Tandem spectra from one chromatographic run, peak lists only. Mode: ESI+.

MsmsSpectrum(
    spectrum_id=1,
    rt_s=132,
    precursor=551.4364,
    data=[
    (119.087,20),
    (120.090,15),
    (134.062,7),
    (136.080,4),
    (237.164,4),
    (265.129,8),
    (295.195,92),
    (414.191,8),
    (491.261,4),
    (491.293,12),
    (534.287,100),
    (551.435,53)
]
)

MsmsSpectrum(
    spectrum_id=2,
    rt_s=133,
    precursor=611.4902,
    data=[
    (295.194,100),
    (333.199,5),
    (355.222,10),
    (356.071,7),
    (507.266,6),
    (524.361,6),
    (551.433,52),
    (553.260,6),
    (611.492,5)
]
)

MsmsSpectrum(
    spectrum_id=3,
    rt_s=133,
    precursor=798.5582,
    data=[
    (133.079,8),
    (309.276,33),
    (631.463,7),
    (678.374,9),
    (763.494,17),
    (781.523,100),
    (798.557,82)
]
)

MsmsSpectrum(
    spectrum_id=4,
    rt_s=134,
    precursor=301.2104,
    data=[
    (180.981,11),
    (301.212,100)
]
)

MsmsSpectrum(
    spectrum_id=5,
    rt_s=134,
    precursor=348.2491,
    data=[
    (98.986,52),
    (113.060,23),
    (174.993,18),
    (176.991,35),
    (220.129,12),
    (252.981,4),
    (252.997,24),
    (331.005,43),
    (348.247,100)
]
)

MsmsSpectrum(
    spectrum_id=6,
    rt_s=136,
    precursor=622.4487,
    data=[
    (309.284,40),
    (506.304,6),
    (562.302,9),
    (587.388,17),
    (587.420,100),
    (605.320,6),
    (622.445,10)
]
)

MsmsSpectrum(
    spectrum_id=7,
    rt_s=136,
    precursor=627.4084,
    data=[
    (97.078,4),
    (567.085,5),
    (610.233,13),
    (627.406,100)
]
)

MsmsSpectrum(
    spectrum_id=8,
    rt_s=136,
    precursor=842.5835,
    data=[
    (309.279,31),
    (531.278,8),
    (554.249,4),
    (675.480,14),
    (807.539,5),
    (825.557,84),
    (842.594,100)
]
)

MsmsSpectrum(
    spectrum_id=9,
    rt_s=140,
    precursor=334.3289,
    data=[
    (88.115,6),
    (251.109,92),
    (251.237,31),
    (334.332,100)
]
)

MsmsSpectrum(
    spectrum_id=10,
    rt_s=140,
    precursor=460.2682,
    data=[
    (119.087,43),
    (135.083,20),
    (400.046,13),
    (415.199,58),
    (415.230,35),
    (460.275,100)
]
)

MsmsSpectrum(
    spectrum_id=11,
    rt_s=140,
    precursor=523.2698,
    data=[
    (403.210,63),
    (437.188,13),
    (523.272,100)
]
)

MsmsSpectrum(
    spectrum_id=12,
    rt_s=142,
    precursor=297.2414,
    data=[
    (81.075,4),
    (123.084,11),
    (149.023,35),
    (150.030,6),
    (168.122,25),
    (214.150,14),
    (237.060,7),
    (255.130,15),
    (279.239,32),
    (297.238,100)
]
)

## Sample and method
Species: Homo sapiens
This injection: material: white adipose tissue; method: positive ion mode; treatment: vehicle control (untreated)
Dataset: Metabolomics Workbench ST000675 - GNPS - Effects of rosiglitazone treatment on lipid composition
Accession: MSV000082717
